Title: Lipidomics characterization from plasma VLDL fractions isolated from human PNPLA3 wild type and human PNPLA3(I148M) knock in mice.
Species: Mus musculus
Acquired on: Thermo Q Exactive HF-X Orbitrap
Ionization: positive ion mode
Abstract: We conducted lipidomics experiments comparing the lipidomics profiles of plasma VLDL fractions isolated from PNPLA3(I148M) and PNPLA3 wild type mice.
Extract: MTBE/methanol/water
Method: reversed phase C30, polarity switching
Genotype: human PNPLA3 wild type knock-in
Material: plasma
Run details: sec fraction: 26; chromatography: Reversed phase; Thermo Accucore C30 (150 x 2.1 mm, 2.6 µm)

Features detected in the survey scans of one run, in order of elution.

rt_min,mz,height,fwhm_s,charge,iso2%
22.75,591.5676,2.8e5,12,-,-
22.75,248.1869,2.5e5,188,-,-
22.75,262.0504,2.1e5,20,-,-
22.75,408.3323,2.1e5,21,-,-
22.75,212.1394,2.1e5,31,-,-
22.75,469.3934,1.9e5,14,-,-
22.76,222.1713,1.9e5,22,-,-
22.76,475.3937,1.9e5,62,-,-
22.76,310.1123,1.5e5,12,-,-
22.78,746.7156,9.1e5,7,1,-
22.78,282.2791,6.6e5,27,-,-
22.78,719.6494,5.0e5,8,-,-
22.78,964.9104,4.3e5,11,-,-
22.78,224.8824,3.8e5,9,-,-
22.78,235.2420,2.8e5,5,-,-
22.78,1126.1217,2.3e5,24,-,-
22.78,447.3457,2.1e5,14,-,-
22.78,987.9078,2.0e5,8,-,-
22.78,283.1871,1.8e5,24,-,-
22.78,328.2848,1.5e5,10,-,-
22.79,229.1947,9.2e5,6,-,-
22.79,219.2108,9.0e5,6,-,-
22.79,680.6345,7.8e5,8,-,-
22.79,217.1951,7.3e5,7,-,-
22.79,205.1952,5.9e5,6,-,-
22.79,261.2574,5.6e5,5,-,-
22.79,231.0936,5.4e5,11,-,-
22.79,658.6519,4.6e5,6,1,-
22.79,245.2264,4.5e5,7,-,-
22.79,221.2264,3.9e5,6,-,-
22.79,537.5058,3.7e5,6,-,-
22.79,285.2575,3.6e5,4,-,-
22.79,527.4353,3.2e5,146,-,-
22.79,481.4437,2.9e5,7,-,-
22.79,307.2489,2.9e5,23,-,-
22.79,1025.9910,2.8e5,6,-,-
22.79,327.3027,2.6e5,11,-,-
22.79,211.1692,2.4e5,9,-,-
22.79,288.2533,2.3e5,56,-,-
22.79,549.5384,2.3e5,97,-,-
22.79,221.1759,2.1e5,28,-,-
22.79,717.7253,2.1e5,7,-,-
22.79,420.3468,2.0e5,9,-,-
22.79,450.3374,1.9e5,7,-,-
22.79,208.1695,1.8e5,11,-,-
22.79,267.2068,1.8e5,8,-,-
22.79,293.2087,1.7e5,10,-,-
22.79,222.1349,1.6e5,23,-,-
22.80,666.6593,9.1e5,109,1,-
22.80,201.1640,8.1e5,6,-,-
22.80,673.5899,6.0e5,6,1,-
22.80,313.2885,4.9e5,6,-,-
22.80,230.1984,2.8e5,3,-,-
22.80,659.6027,2.7e5,35,-,-
22.80,241.1952,2.6e5,3,-,-
22.80,360.1806,2.4e5,7,-,-
22.80,874.7863,2.4e5,30,-,-
22.80,302.2336,2.3e5,9,-,-
22.80,255.2179,2.1e5,16,-,-
22.80,645.6657,1.9e5,18,-,-
22.80,325.1983,1.8e5,39,-,-
22.82,270.2426,5.6e5,11,-,-
22.82,723.5118,4.9e5,6,-,-
22.82,419.3156,4.7e5,10,-,-
22.82,739.6715,4.6e5,7,1,-
22.82,279.1585,2.9e5,12,-,-
22.82,207.2107,2.3e5,5,-,-
22.82,210.0985,2.1e5,135,-,-
22.82,204.1241,1.6e5,17,-,-
22.82,251.1254,1.6e5,13,-,-
22.82,280.2213,1.5e5,4,-,-
22.83,474.3905,6.3e5,209,-,-
22.83,261.2424,4.6e5,11,-,-
22.83,278.2688,4.1e5,9,-,-
22.83,371.3154,2.9e5,8,-,-
22.83,1098.0898,2.8e5,174,-,-
22.83,509.4750,2.8e5,12,-,-
22.83,329.2447,2.6e5,9,-,-
22.83,286.2376,2.5e5,56,-,-
22.83,384.3468,2.5e5,4,-,-
22.83,266.1475,2.4e5,87,-,-
22.83,894.8493,2.4e5,6,-,-
22.83,714.6586,2.3e5,11,-,-
22.83,298.2487,2.3e5,5,-,-
22.83,306.3002,2.2e5,8,-,-
22.83,466.4054,2.1e5,9,-,-
22.83,269.2107,2.0e5,11,-,-
22.83,227.1868,1.9e5,19,-,-
22.83,215.1390,1.9e5,6,-,-
22.83,409.3719,1.8e5,7,-,-
22.83,255.1450,1.7e5,39,-,-
22.85,332.1489,4.1e5,4,-,-
22.85,565.5565,2.5e5,5,-,-
22.85,371.1020,2.3e5,16,-,-
22.85,549.4820,2.1e5,32,-,-
22.85,242.1248,2.0e5,10,-,-
22.85,563.5340,1.9e5,28,-,-
22.85,212.1758,1.8e5,111,-,-
22.85,364.3053,1.8e5,6,-,-
22.85,211.1441,1.6e5,8,-,-
22.86,694.6503,2.0e5,8,-,-
22.86,771.6727,1.8e5,15,-,-
22.88,960.8958,3.3e5,11,-,-
22.88,946.8805,2.0e5,3,-,-
22.89,961.8969,3.3e5,9,1,-
22.89,875.7561,2.1e5,85,-,-
22.89,430.3642,1.9e5,24,-,-
22.91,895.8088,2.9e5,4,-,-
22.91,466.3769,1.5e5,19,-,-
22.92,992.9028,2.9e5,8,1,-
22.92,409.1984,2.2e5,4,-,-
22.92,345.1885,1.7e5,6,-,-
22.94,279.1063,3.8e5,245,-,-
22.94,770.6903,2.1e5,8,-,-
22.94,725.6882,2.0e5,11,-,-
22.94,320.2557,1.8e5,5,-,-
22.94,267.1431,1.8e5,7,-,-
22.94,229.1048,1.5e5,3,-,-
22.95,965.0369,2.1e5,80,-,-
22.95,989.8625,1.7e5,4,-,-
22.95,437.1934,1.7e5,5,-,-
22.95,215.1754,1.6e5,6,-,-
22.95,385.2925,1.5e5,4,-,-
22.97,934.8804,5.6e5,10,1,-
22.97,1022.1024,1.7e5,8,-,-
22.97,287.1467,1.7e5,8,-,-
22.98,751.5180,4.9e5,148,1,-
22.98,333.1881,4.0e5,273,-,-
22.98,1042.0273,2.6e5,172,-,-
22.98,255.2179,1.7e5,27,-,-
22.98,421.3641,1.6e5,5,-,-
22.99,420.3319,2.4e5,7,-,-
22.99,408.3325,2.0e5,26,-,-
22.99,209.1649,1.7e5,96,-,-
22.99,453.3975,1.7e5,12,-,-
22.99,1077.1611,1.6e5,19,-,-
22.99,775.6955,1.5e5,8,-,-
23.01,257.1244,4.2e5,179,-,-
23.01,510.4051,3.3e5,25,-,-
23.01,257.2265,2.6e5,6,-,-
23.01,321.2644,2.1e5,55,-,-
23.01,214.2166,1.7e5,24,-,-
23.01,278.1602,1.6e5,26,-,-
23.01,937.0051,1.5e5,14,-,-
23.02,243.2113,4.3e5,6,-,-
23.02,386.3779,3.4e5,6,-,-
23.02,1071.0617,2.8e5,174,-,-
23.02,878.8543,2.4e5,7,-,-
23.02,723.5147,2.4e5,9,-,-
23.02,259.2421,2.0e5,4,-,-
23.02,216.1457,1.8e5,13,-,-
23.02,224.8829,1.7e5,9,-,-
23.02,251.1254,1.6e5,19,-,-
23.02,302.2337,1.6e5,6,-,-
23.02,233.2264,1.5e5,4,-,-
23.02,447.3453,1.5e5,15,-,-
23.04,757.6934,1.8e5,34,-,-
23.04,969.8949,1.7e5,13,-,-
23.05,397.3831,7.6e5,5,-,-
23.05,966.8857,4.9e5,6,-,-
23.05,359.1675,4.6e5,150,-,-
23.05,714.6591,2.2e5,7,-,-
23.05,287.2733,1.9e5,4,-,-
23.05,228.1458,1.6e5,7,-,-
23.07,747.5236,5.0e5,70,-,-
23.07,409.2549,3.3e5,125,-,-
23.07,288.1302,1.8e5,18,-,-
23.08,908.8649,5.4e5,8,1,-
23.08,242.1249,1.6e5,5,-,-
23.11,1021.0996,2.4e5,143,-,-
23.11,852.8393,2.3e5,4,-,-
23.11,960.8963,2.3e5,5,1,-
23.11,970.9172,2.0e5,4,-,-
23.11,205.0749,1.6e5,17,-,-
23.13,725.6884,1.7e5,72,-,-
23.14,457.2773,1.7e5,4,-,-
23.14,668.6186,1.5e5,12,-,-
23.16,254.0941,6.2e5,250,-,-
23.16,512.3013,3.6e5,177,-,-
23.16,619.6007,2.1e5,11,-,-
23.16,258.1562,1.7e5,38,-,-
23.16,229.1049,1.6e5,25,-,-
23.16,249.1331,1.6e5,6,-,-
23.16,584.4740,1.6e5,6,-,-
23.16,322.2719,1.5e5,10,-,-
23.17,310.2351,6.3e5,136,-,-
23.17,392.3135,4.1e5,145,-,-
23.17,743.6779,2.0e5,34,-,-
23.17,325.2599,1.8e5,19,-,-
23.17,323.1827,1.6e5,11,-,-
23.17,337.1603,1.5e5,33,-,-
23.18,215.0791,4.7e5,135,-,-
23.18,533.5411,1.8e5,50,-,-
23.18,686.4400,1.8e5,16,-,-
23.18,294.1551,1.7e5,10,-,-
23.20,944.9008,5.5e5,11,1,-
23.20,759.6735,3.2e5,171,-,-
23.20,748.5244,2.9e5,100,-,-
23.20,217.1198,1.7e5,45,-,-
23.20,942.8860,1.7e5,5,-,-
23.23,210.0851,2.0e5,30,-,-
23.24,897.8253,2.9e5,9,-,-
23.24,420.3319,1.8e5,8,-,-
23.24,212.1587,1.5e5,5,-,-
23.26,948.8995,1.8e5,6,-,-
23.26,571.4616,1.6e5,16,-,-
23.26,730.6578,1.5e5,11,-,-
23.27,213.1711,1.7e5,11,-,-
23.29,350.2664,4.4e5,135,-,-
23.29,287.1466,2.5e5,140,-,-
23.29,281.1596,2.0e5,83,-,-
23.30,240.1454,1.8e5,51,-,-
23.30,275.1468,1.6e5,14,-,-
23.33,440.3141,1.7e5,14,-,-
23.33,283.1874,1.6e5,50,-,-
23.34,573.9009,1.8e5,10,-,-
23.34,1022.1028,1.8e5,32,-,-
23.34,293.2086,1.5e5,16,-,-
23.36,871.8101,1.6e5,5,-,-
23.36,249.1333,1.5e5,4,-,-
23.36,775.6949,1.5e5,7,-,-
23.37,918.8861,6.3e5,7,1,27
23.37,1043.0305,2.6e5,146,-,-
23.37,304.1212,1.7e5,8,-,-
23.37,859.7621,1.7e5,8,-,-
23.37,335.2191,1.5e5,23,-,-
23.39,593.5884,2.5e5,4,-,-
23.42,690.6190,1.8e5,9,-,-
23.42,791.6906,1.7e5,14,-,-
23.43,240.1532,1.6e5,14,-,-
23.45,994.0727,2.0e5,9,-,-
23.46,522.5090,1.5e5,10,-,-
23.48,357.1520,1.8e5,17,-,-
23.48,310.1123,1.5e5,20,-,-
23.51,269.0646,3.6e5,152,-,-
23.51,730.6599,1.8e5,10,-,-
23.51,962.9117,1.7e5,6,-,-
23.51,222.1714,1.6e5,8,-,-
23.52,437.1934,2.9e5,134,-,-
23.52,769.6930,2.3e5,47,-,-
23.52,906.8864,1.6e5,6,-,-
23.54,266.1728,3.3e5,135,-,-
23.54,235.1176,1.9e5,29,-,-
23.54,222.1349,1.7e5,59,-,-
23.54,496.3850,1.5e5,16,-,-
23.55,275.1467,2.0e5,18,-,-
23.55,477.4786,1.9e5,20,-,-
23.55,257.1144,1.6e5,15,-,-
23.57,213.1710,1.7e5,21,-,-
23.58,1127.1244,2.0e5,8,-,-
23.58,278.2690,1.8e5,42,-,-
23.60,946.9175,5.8e5,9,1,26
23.60,245.1362,1.7e5,9,-,-
23.60,251.1254,1.7e5,37,-,-
23.60,466.3761,1.5e5,10,-,-
23.61,705.6389,6.7e5,134,-,-
23.61,546.2855,4.5e5,150,-,-
23.61,263.1866,1.7e5,47,-,-
23.61,638.6277,1.6e5,32,-,-
23.63,573.9011,2.4e5,4,-,-
23.63,212.1493,2.3e5,174,-,-
23.63,669.6286,1.9e5,21,-,-
23.63,524.3676,1.7e5,27,-,-
23.63,994.0716,1.7e5,5,-,-
23.63,293.1970,1.5e5,22,-,-
23.64,259.1401,2.8e5,163,-,-
23.64,207.1493,2.0e5,58,-,-
23.64,224.8809,1.7e5,57,-,-
23.66,376.3186,6.0e5,135,-,-
23.67,249.1331,1.7e5,29,-,-
23.67,228.1457,1.5e5,11,-,-
23.69,1049.1310,1.9e5,63,-,-
23.69,440.3140,1.8e5,33,-,-
23.69,272.1857,1.5e5,9,-,-
23.72,438.2277,2.8e5,197,-,-
23.72,744.6751,2.1e5,39,-,-
23.72,212.1588,1.6e5,12,-,-
23.73,254.1611,1.9e5,29,-,-
23.75,288.1301,1.6e5,24,-,-
23.75,341.1935,1.5e5,24,-,-
23.75,224.1500,1.5e5,13,-,-
23.76,688.6401,5.5e5,135,-,-
23.76,265.1269,2.5e5,146,-,-
23.76,381.3407,2.0e5,16,-,-
23.76,294.1485,1.6e5,8,-,-
23.76,288.2533,1.5e5,56,-,-
23.78,920.9014,8.3e5,11,1,24
23.78,760.6662,5.8e5,132,-,-
23.78,374.3029,4.7e5,136,-,-
23.78,378.3212,2.1e5,32,-,-
23.79,337.1045,4.0e5,146,-,-
23.79,295.1513,1.8e5,20,-,-
23.79,830.7103,1.7e5,98,-,-
23.81,263.1115,1.6e5,21,-,-
23.81,302.2335,1.6e5,7,-,-
23.82,313.1167,3.0e5,177,-,-
23.83,248.1121,1.9e5,62,-,-
23.85,244.1657,3.1e5,109,-,-
23.85,689.6441,1.7e5,13,-,-
23.85,723.5222,1.7e5,15,-,-
23.85,240.1532,1.6e5,12,-,-
23.86,443.1831,4.6e5,134,-,-
23.86,276.1068,4.0e5,153,-,-
23.86,518.2601,1.9e5,87,-,-
23.86,740.7019,1.9e5,76,-,-
23.86,361.2330,1.6e5,4,-,-
23.88,248.0454,3.0e5,81,-,-
23.88,453.3253,1.9e5,18,-,-
23.88,332.1489,1.7e5,50,-,-
23.89,215.1254,5.2e5,146,-,-
23.89,413.2662,4.6e5,145,-,-
23.89,217.1198,2.3e5,76,-,-
23.89,990.8660,2.2e5,127,-,-
23.89,408.3325,2.1e5,62,-,-
23.89,313.1983,1.8e5,83,-,-
23.89,267.1435,1.8e5,27,-,-
23.89,407.3348,1.7e5,47,-,-
23.91,275.1466,2.1e5,23,-,-
23.91,210.0850,1.8e5,35,-,-
23.91,765.7198,1.6e5,23,-,-
23.92,524.3676,1.7e5,23,-,-
23.94,1127.1247,2.0e5,20,-,-
23.94,937.0053,1.7e5,13,-,-
23.94,1072.0630,1.5e5,17,-,-
23.97,894.8853,5.6e5,8,1,-
23.98,291.2539,2.0e5,53,-,-
23.98,533.5411,1.8e5,13,-,-
24.00,419.3152,1.9e5,14,-,-
24.01,215.1755,2.1e5,137,-,-
24.01,1022.1027,2.0e5,27,-,-
24.01,329.1570,1.6e5,25,-,-
24.01,477.4783,1.6e5,33,-,-
24.03,341.1117,2.7e5,178,-,-
24.03,365.1359,2.6e5,144,-,-
24.03,279.1439,2.1e5,97,-,-
24.03,453.3251,1.7e5,8,-,-
24.03,365.1550,1.7e5,13,-,-
24.03,321.2644,1.6e5,19,-,-
24.03,549.4817,1.5e5,14,-,-
24.04,299.2191,1.7e5,11,-,-
24.04,466.3762,1.6e5,5,-,-
24.06,207.1492,2.1e5,19,-,-
24.07,406.2931,2.2e5,142,-,-
24.07,994.0710,1.6e5,23,-,-
24.07,329.2447,1.5e5,9,-,-
24.07,233.1010,1.5e5,9,-,-
24.09,786.6846,5.2e5,133,-,-
24.09,237.0959,5.0e5,156,-,-
24.09,735.6383,1.8e5,66,-,-
24.09,212.1394,1.7e5,7,-,-
24.09,249.1332,1.7e5,13,-,-
24.09,674.6202,1.6e5,7,-,-
24.09,224.1500,1.6e5,14,-,-
24.09,229.1049,1.5e5,36,-,-
24.09,706.5942,1.5e5,15,-,-
24.10,573.9006,2.9e5,26,-,-
24.10,440.3137,2.0e5,22,-,-
24.10,293.1722,1.7e5,13,-,-
24.11,791.6900,1.8e5,35,-,-
24.14,571.4616,2.1e5,71,-,-
24.14,1049.1298,1.8e5,20,-,-
24.14,261.1962,1.6e5,16,-,-
24.14,584.4741,1.6e5,8,-,-
24.16,390.2979,2.5e5,143,-,-
24.16,295.1514,1.6e5,9,-,-
24.16,204.1241,1.5e5,19,-,-
24.17,213.1097,4.7e5,144,-,-
24.17,989.8626,3.1e5,129,-,-
24.17,787.6880,2.4e5,80,-,-
24.17,279.1576,2.1e5,42,-,-
24.17,668.6181,2.0e5,98,-,-
24.17,294.1551,1.9e5,58,-,-
24.17,228.1456,1.8e5,18,-,-
24.17,281.2335,1.6e5,18,-,-
24.17,288.1302,1.5e5,11,-,-
24.19,321.2643,2.0e5,9,-,-
24.19,1155.1547,1.7e5,19,-,-
24.19,453.3981,1.6e5,55,-,-
24.19,232.1655,1.5e5,12,-,-
24.22,248.1120,2.3e5,23,-,-
24.23,224.8802,1.6e5,8,-,-
24.25,235.1176,2.0e5,77,-,-
24.26,264.1809,1.7e5,27,-,-
24.28,227.1002,3.5e5,137,-,-
24.28,257.1360,1.9e5,127,-,-
24.29,1070.0581,3.1e5,175,-,-
24.29,213.1710,1.9e5,35,-,-
24.31,201.1597,3.3e5,196,-,-
24.31,969.8901,1.5e5,18,-,-
24.32,360.3237,2.6e5,131,-,-
24.32,965.0366,2.1e5,59,-,-
24.32,547.2883,1.6e5,7,-,-
24.33,339.2138,1.8e5,29,-,-
24.33,743.6777,1.8e5,55,-,-
24.35,540.4479,2.1e5,174,-,-
24.36,409.3122,4.1e5,135,-,-
24.36,272.1548,3.4e5,123,-,-
24.36,311.2558,2.1e5,143,-,-
24.36,432.2383,2.0e5,148,-,-
24.36,212.1757,1.8e5,8,-,-
